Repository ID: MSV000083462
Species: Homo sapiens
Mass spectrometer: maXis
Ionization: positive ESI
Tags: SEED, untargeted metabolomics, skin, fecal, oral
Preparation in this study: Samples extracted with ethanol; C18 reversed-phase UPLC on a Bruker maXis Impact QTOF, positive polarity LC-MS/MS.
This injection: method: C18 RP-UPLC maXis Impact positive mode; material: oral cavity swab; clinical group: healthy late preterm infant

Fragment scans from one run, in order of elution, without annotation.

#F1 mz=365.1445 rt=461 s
105.0322/7%
142.9437/9%
207.0594/7%
215.0276/7%
243.1085/5%
251.0841/6%
277.1058/5%
363.2480/6%
365.1437/100%

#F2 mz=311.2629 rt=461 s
105.0366/47%
149.0635/100%
311.2624/59%

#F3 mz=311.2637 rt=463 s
93.0708/6%
105.0356/47%
107.0890/5%
109.1040/5%
149.0636/100%
179.0083/5%
239.0059/5%
265.2557/5%
303.1949/6%
311.2639/14%

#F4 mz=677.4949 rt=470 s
133.0898/1%
337.1120/16%
338.1161/3%
365.1440/33%
366.1475/6%
631.4030/1%
675.4155/1%
675.4697/1%
677.4948/100%

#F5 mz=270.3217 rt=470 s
85.1034/10%
105.0339/4%
147.0870/5%
270.3220/100%

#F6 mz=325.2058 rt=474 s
105.0345/2%
184.2092/7%
186.2256/100%
187.2288/13%
325.2042/17%

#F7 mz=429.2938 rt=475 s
121.1024/4%
125.0993/11%
133.1040/5%
135.0842/7%
151.0784/30%
152.0769/5%
169.0909/7%
179.0731/31%
197.0858/29%
198.0919/4%
225.0805/27%
226.0851/6%
311.2980/4%
427.2675/5%
427.3494/100%

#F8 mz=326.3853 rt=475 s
184.2109/2%
186.2260/21%
187.2303/3%
326.3855/100%

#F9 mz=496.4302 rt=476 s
89.0611/100%
133.0870/53%
134.0962/27%
177.1144/23%
261.1100/56%
283.1795/57%
439.1924/27%
494.5773/30%

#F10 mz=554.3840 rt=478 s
89.0623/1%
117.0939/3%
133.0886/4%
175.1361/1%
177.1144/1%
313.1923/1%
327.2101/1%
337.1045/1%
371.2435/1%
389.2588/2%
447.3019/3%
448.3034/1%
505.3445/2%
506.3531/1%
551.3782/3%
551.6470/3%
551.8433/1%
551.8778/3%
552.3796/1%
554.3837/100%

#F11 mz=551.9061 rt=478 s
115.0793/5%
117.0929/10%
133.0918/4%
175.1334/5%
255.1649/5%
313.2095/5%
371.2476/4%
389.2561/5%
447.2982/3%
505.3455/5%
549.2568/3%
549.3857/100%
550.3884/30%

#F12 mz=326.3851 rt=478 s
105.0346/1%
105.0710/1%
107.0875/1%
109.1023/1%
133.0998/1%
184.2118/3%
186.2259/26%
187.2297/3%
326.3849/100%

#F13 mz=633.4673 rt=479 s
89.0610/2%
133.0870/5%
289.2589/3%
333.2890/6%
334.2902/2%
335.1876/2%
411.3731/2%
447.2620/2%
615.4611/2%
631.4304/7%
633.4684/100%

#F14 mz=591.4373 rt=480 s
411.3705/100%
412.3741/32%
413.3775/4%
429.3826/4%
589.4394/12%

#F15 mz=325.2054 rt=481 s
98.9767/14%
105.0355/14%
151.0048/14%
177.0092/16%
179.0029/16%
184.2105/16%
186.2267/95%
215.0261/11%
325.2054/100%

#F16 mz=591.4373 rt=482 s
411.3703/100%
412.3736/34%
413.3775/4%
429.3836/3%
589.4396/15%

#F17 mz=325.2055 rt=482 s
186.2259/62%
187.2258/25%
207.0609/11%
325.2042/100%

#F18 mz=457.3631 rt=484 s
97.1025/2%
109.1018/2%
119.0891/2%
121.1025/4%
123.1177/2%
133.1032/3%
135.1208/2%
147.1210/3%
149.0624/2%
149.1353/2%
161.1334/3%
173.1388/3%
175.1526/4%
187.1542/3%
189.1664/2%
193.1634/6%
215.1470/4%
403.3429/5%
419.3394/3%
421.3546/40%
422.3590/13%
423.3616/3%
437.3517/13%
438.3559/5%
439.3659/14%
440.3703/5%
455.3606/100%
457.3596/75%

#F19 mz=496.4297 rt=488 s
85.1044/28%
89.0615/55%
133.0883/77%
147.1206/20%
177.1172/28%
261.1165/30%
307.1126/16%
308.1239/20%
363.1786/15%
364.1821/27%
365.2028/83%
366.1980/19%
393.1980/31%
441.2242/100%
442.2225/14%
493.3398/26%
494.3474/25%
494.5753/46%

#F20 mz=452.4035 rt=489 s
71.0876/25%
85.1024/16%
89.0622/53%
133.0885/100%
177.1162/28%
195.1266/13%
239.1549/36%
435.3715/13%
436.3809/14%
449.3140/34%
450.3182/23%

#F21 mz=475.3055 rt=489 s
147.1192/3%
251.0520/82%
252.0549/12%
307.1155/100%
308.1196/15%
309.1280/3%
363.1793/91%
364.1815/19%
365.1887/5%
419.2457/7%
443.3535/3%
472.3786/3%
473.3369/2%

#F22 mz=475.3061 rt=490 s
147.1202/4%
251.0520/87%
252.0548/10%
307.1157/100%
308.1195/21%
363.1790/95%
364.1814/21%
365.1855/3%
419.2436/8%
420.2420/3%
443.3583/3%
472.3740/4%

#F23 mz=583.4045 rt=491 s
117.0933/2%
157.1034/1%
175.1351/2%
233.1757/1%
261.1107/1%
313.2086/1%
331.2110/1%
389.2608/2%
390.2574/1%
447.2999/3%
505.3486/1%
558.0256/1%
563.3896/2%
580.3879/1%
580.9062/2%
581.3833/2%
581.8955/1%
583.4044/100%

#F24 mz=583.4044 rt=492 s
117.0937/3%
149.0609/1%
157.1073/1%
175.1353/1%
255.1603/1%
267.1612/1%
277.0767/1%
313.2037/2%
323.0848/1%
331.2135/1%
337.1063/1%
389.2637/1%
429.2917/1%
447.3009/2%
505.3407/2%
506.3513/1%
563.3842/1%
580.3962/2%
580.8972/2%
581.3851/2%
583.4036/100%

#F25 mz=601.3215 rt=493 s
159.0222/1%
177.0321/2%
179.0712/8%
180.0748/1%
197.0827/1%
213.0336/1%
215.0503/1%
233.0940/1%
241.0288/1%
259.0394/11%
260.0422/1%
261.1153/1%
315.1027/32%
316.1080/4%
365.1425/3%
369.1123/1%
371.1274/1%
397.1103/1%
427.1938/1%
443.1895/3%
445.2062/1%
471.1841/10%
472.1871/2%
489.1949/1%
499.2522/10%
500.2548/2%
501.2688/4%
502.2720/1%
527.2477/13%
528.2505/4%
529.2546/1%
545.2576/17%
546.2621/4%
547.2647/1%
599.4353/1%
601.3224/100%

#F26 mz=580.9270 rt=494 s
145.0079/3%
152.9978/6%
162.9819/8%
180.9933/48%
191.0138/3%
199.0041/10%
216.9936/7%
219.0091/9%
235.0044/35%
236.0093/3%
237.0568/10%
244.9893/18%
263.0001/100%
264.0036/9%
265.0056/2%
275.0728/3%
281.0117/4%
291.0685/4%
293.1213/3%
319.0636/15%
337.0766/3%
347.1333/2%
375.1272/5%
393.1386/6%
449.2017/8%

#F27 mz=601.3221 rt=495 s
159.0212/1%
177.0320/3%
179.0716/13%
180.0751/1%
197.0825/2%
213.0325/1%
215.0483/2%
241.0295/1%
259.0395/16%
260.0431/1%
287.1083/1%
315.1030/39%
316.1068/5%
369.1138/1%
371.1304/1%
397.1114/1%
415.1191/1%
425.1777/1%
427.1918/2%
443.1885/4%
444.1927/1%
445.2024/2%
453.1734/1%
471.1841/11%
472.1876/2%
489.1939/1%
499.2522/12%
500.2547/3%
501.2680/5%
502.2732/1%
527.2480/17%
528.2520/5%
529.2532/1%
545.2584/17%
546.2623/5%
601.3222/100%

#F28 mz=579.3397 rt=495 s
145.0077/2%
152.9977/7%
162.9823/8%
180.9931/46%
181.9963/2%
188.9983/2%
191.0143/3%
199.0043/10%
207.0094/3%
216.9938/7%
219.0090/8%
235.0047/35%
236.0088/3%
237.0568/8%
244.9895/20%
263.0002/100%
264.0035/10%
275.0735/2%
281.0114/4%
291.0679/5%
293.1215/3%
319.0635/14%
337.0751/3%
375.1276/5%
393.1389/5%
449.2009/7%

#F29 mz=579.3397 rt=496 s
152.9979/8%
162.9824/8%
180.9931/51%
181.9959/2%
191.0141/3%
199.0040/12%
207.0102/2%
216.9942/7%
219.0091/9%
235.0048/37%
236.0069/3%
237.0570/9%
244.9890/19%
263.0002/100%
264.0036/9%
265.0046/2%
275.0732/2%
281.0109/4%
291.0677/4%
293.1206/3%
319.0637/15%
337.0750/3%
375.1270/5%
393.1380/5%
449.2018/7%

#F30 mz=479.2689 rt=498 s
251.0538/6%
307.1149/8%
308.1164/9%
364.1818/9%
367.1431/7%
368.1514/4%
423.2055/44%
424.2099/10%
476.3593/4%
479.2702/100%

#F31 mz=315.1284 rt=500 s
105.0351/33%
106.0375/3%
149.0623/100%
150.0648/13%

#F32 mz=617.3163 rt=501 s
167.0695/5%
177.0329/5%
179.0714/13%
259.0382/10%
269.1407/23%
270.1432/3%
275.0348/8%
287.9533/2%
315.1023/30%
316.1061/5%
317.1781/3%
329.9657/2%
331.0983/6%
331.9567/3%
333.1122/5%
351.1450/2%
351.9667/2%
389.1762/11%
393.9761/7%
413.9848/5%
415.9810/3%
455.9901/4%
457.9914/2%
476.0027/5%
477.9960/12%
487.1773/5%
515.2451/4%
540.0137/26%
543.2397/7%
558.0263/9%
561.2516/11%
562.2584/5%
613.9292/4%
614.4258/3%
615.4385/4%
617.3160/100%

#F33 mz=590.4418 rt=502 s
87.0466/6%
108.0868/6%
115.0403/15%
115.0776/12%
117.0933/29%
143.0365/60%
157.1264/9%
171.0307/13%
175.1375/17%
180.9919/20%
189.0440/32%
199.0053/9%
199.1008/9%
227.0985/16%
233.0940/20%
233.1779/6%
245.1046/28%
246.1094/8%
265.1221/6%
267.0895/6%
295.1581/15%
296.1615/7%
323.1493/32%
324.1599/8%
337.1026/6%
379.2183/86%
380.2170/16%
397.2255/100%
398.2319/20%
411.3643/7%
412.3684/6%
477.1949/12%
533.2608/44%
534.2618/9%
587.4317/12%
588.4296/9%

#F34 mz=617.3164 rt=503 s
167.0721/5%
177.0314/4%
179.0711/11%
195.0664/3%
259.0403/12%
269.1414/27%
275.0333/9%
289.9453/3%
315.1028/25%
316.1066/4%
317.1786/4%
331.0972/9%
331.9596/2%
333.1137/8%
389.1767/12%
390.1816/3%
393.9800/7%
413.9847/4%
415.9763/5%
455.9947/8%
457.9919/2%
476.0009/9%
477.9946/12%
487.1767/5%
515.2458/4%
540.0153/40%
543.2386/7%
544.2400/2%
558.0269/9%
561.2536/11%
562.2545/4%
613.4368/2%
613.9262/9%
614.4313/6%
615.4401/5%
617.3159/100%

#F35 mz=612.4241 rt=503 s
99.0086/1%
99.0820/1%
117.0936/5%
155.0730/1%
157.1079/1%
175.1359/2%
179.0727/1%
180.9934/4%
186.1263/1%
199.0061/1%
209.0593/2%
233.1794/2%
253.0506/1%
259.0374/1%
265.1234/2%
269.1414/2%
283.2682/2%
313.2034/1%
315.1034/4%
315.1799/1%
331.0980/1%
331.2129/1%
389.1819/1%
389.2574/2%
409.1305/1%
417.2419/1%
447.2952/2%
553.2811/1%
561.2504/1%
563.3815/1%
609.3336/3%
609.4095/2%
610.3480/2%
612.4243/100%

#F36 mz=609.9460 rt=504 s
59.0509/12%
117.0939/100%
118.0986/13%
155.0779/15%
157.1059/14%
157.1254/12%
175.1367/90%
180.9925/29%
186.1238/21%
209.0633/40%
233.1784/38%
255.1598/12%
265.1278/11%
283.2650/23%
291.2198/18%
313.2037/23%
331.2105/20%
353.0727/14%
371.2511/15%
389.2598/31%
417.2437/38%
429.2987/16%
447.3012/45%
465.1967/17%
505.3412/30%
563.3875/21%
607.4338/20%

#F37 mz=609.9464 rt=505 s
108.0874/30%
117.0927/100%
155.0732/22%
157.1057/17%
157.1276/19%
175.1353/37%
180.9925/94%
186.1258/15%
199.0027/30%
215.1331/22%
233.1783/39%
237.0578/20%
255.1595/18%
313.2014/14%
331.2195/17%
365.1395/16%
371.2494/19%
389.2570/64%
409.1398/16%
429.2833/15%
447.3010/75%
505.3394/53%
506.3434/17%
563.3792/45%
606.4098/14%
607.3377/14%
607.4165/30%

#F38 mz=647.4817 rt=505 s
310.1658/3%
337.1100/100%
338.1123/8%
519.2709/2%
645.4097/3%
647.4805/50%

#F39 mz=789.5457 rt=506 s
133.0879/1%
184.0767/5%
185.0833/1%
309.2867/4%
310.2891/5%
311.2909/2%
337.1092/1%
338.1096/1%
365.1387/1%
445.2385/1%
475.3239/1%
476.3246/1%
551.3295/4%
552.3291/1%
786.6081/1%
787.5305/1%
789.5457/100%

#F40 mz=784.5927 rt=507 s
89.0608/6%
133.0887/9%
177.1156/4%
184.0773/11%
309.2841/100%
310.2874/26%
311.2895/3%
335.3027/2%
353.3096/3%
551.3312/3%
767.5502/3%
784.5862/7%
